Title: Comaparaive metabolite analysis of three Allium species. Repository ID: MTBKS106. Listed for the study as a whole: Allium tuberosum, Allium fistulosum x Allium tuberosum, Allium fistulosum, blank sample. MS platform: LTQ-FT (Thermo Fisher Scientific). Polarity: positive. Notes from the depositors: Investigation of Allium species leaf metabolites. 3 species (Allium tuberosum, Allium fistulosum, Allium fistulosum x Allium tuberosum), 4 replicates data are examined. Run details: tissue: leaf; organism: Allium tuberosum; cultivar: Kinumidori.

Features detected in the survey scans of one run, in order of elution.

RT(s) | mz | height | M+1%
1350 | 376.032 | 1.9e4 | -
1353 | 376.042 | 3.6e4 | -
1355 | 367.160 | 4.5e4 | -
1355 | 758.569 | 2.6e4 | -
1357 | 810.372 | 2.5e4 | -
1357 | 428.098 | 2.1e4 | -
1357 | 382.029 | 1.7e4 | -
1357 | 463.131 | 1.3e4 | -
1359 | 461.165 | 4.9e4 | -
1359 | 378.039 | 3.0e4 | -
1360 | 759.574 | 1.7e4 | -
1360 | 628.195 | 1.5e4 | -
1360 | 178.035 | 1.2e4 | -
1362 | 541.281 | 2.2e4 | -
1362 | 609.240 | 1.5e4 | -
1364 | 810.875 | 2.7e4 | -
1364 | 812.419 | 2.5e4 | -
1364 | 431.080 | 1.4e4 | -
1366 | 396.995 | 2.7e4 | -
1366 | 137.009 | 1.8e4 | -
1369 | 493.063 | 3.2e4 | -
1369 | 491.175 | 2.3e4 | -
1369 | 178.037 | 1.8e4 | -
1370 | 241.074 | 5.4e4 | -
1370 | 810.378 | 3.5e4 | 39
1370 | 611.169 | 1.2e4 | -
1372 | 611.190 | 7.0e4 | -
1372 | 475.217 | 6.6e4 | -
1372 | 457.207 | 6.0e4 | -
1372 | 492.244 | 5.9e4 | -
1372 | 610.294 | 3.2e4 | -
1372 | 198.185 | 1.5e4 | -
1374 | 460.226 | 2.4e4 | -
1374 | 376.032 | 1.7e4 | -
1374 | 239.212 | 1.3e4 | -
1376 | 514.137 | 6.0e4 | -
1376 | 241.075 | 4.3e4 | -
1376 | 436.218 | 3.5e4 | -
1376 | 563.140 | 3.5e4 | -
1376 | 378.029 | 1.6e4 | -
1378 | 519.318 | 4.8e4 | -
1379 | 432.095 | 5.5e4 | -
1379 | 266.233 | 3.2e4 | -
1381 | 395.191 | 3.1e4 | -
1383 | 477.233 | 2.9e4 | -
1383 | 1146.753 | 1.4e4 | -
1385 | 1101.664 | 1.4e4 | -
1385 | 554.176 | 1.4e4 | -
1386 | 178.035 | 8.2e4 | -
1386 | 396.995 | 2.4e4 | -
1388 | 401.974 | 3.6e4 | -
1388 | 493.063 | 3.5e4 | -
1388 | 810.882 | 3.1e4 | -
1388 | 137.009 | 1.9e4 | -
1388 | 208.082 | 1.4e4 | -
1390 | 611.233 | 3.7e4 | -
1390 | 522.017 | 2.9e4 | -
1390 | 491.970 | 2.8e4 | -
1390 | 282.101 | 2.8e4 | -
1390 | 269.813 | 1.8e4 | -
1390 | 215.849 | 1.7e4 | -
1392 | 419.191 | 8.3e4 | -
1392 | 178.036 | 7.9e4 | -
1392 | 473.110 | 6.7e4 | -
1392 | 436.218 | 4.8e4 | -
1392 | 463.126 | 4.5e4 | -
1392 | 426.233 | 4.0e4 | -
1392 | 539.626 | 2.1e4 | -
1394 | 452.228 | 6.4e4 | -
1396 | 198.185 | 1.9e4 | -
1397 | 969.398 | 5.1e4 | -
1397 | 1131.452 | 3.2e4 | -
1397 | 811.374 | 1.7e4 | -
1399 | 661.252 | 7.0e4 | -
1399 | 607.333 | 6.3e4 | 62
1399 | 142.097 | 4.3e4 | -
1399 | 376.031 | 1.8e4 | -
1401 | 810.091 | 6.3e4 | -
1401 | 1079.472 | 4.4e4 | 153
1401 | 624.359 | 3.4e4 | -
1401 | 810.312 | 3.2e4 | -
1401 | 811.347 | 2.7e4 | -
1401 | 190.071 | 1.7e4 | -
1401 | 628.195 | 1.4e4 | -
1402 | 376.042 | 3.7e4 | -
1402 | 432.095 | 2.7e4 | -
1402 | 549.124 | 2.5e4 | -
1402 | 818.413 | 2.2e4 | -
1402 | 809.892 | 1.5e4 | -
1404 | 357.063 | 5.2e4 | -
1404 | 354.068 | 4.1e4 | -
1404 | 249.206 | 3.6e4 | -
1404 | 481.264 | 1.8e4 | -
1404 | 612.291 | 1.4e4 | -
1405 | 224.012 | 8.4e4 | -
1405 | 419.191 | 5.5e4 | -
1405 | 337.041 | 4.4e4 | -
1408 | 452.228 | 7.7e4 | -
1408 | 142.097 | 4.2e4 | -
1408 | 395.191 | 4.1e4 | -
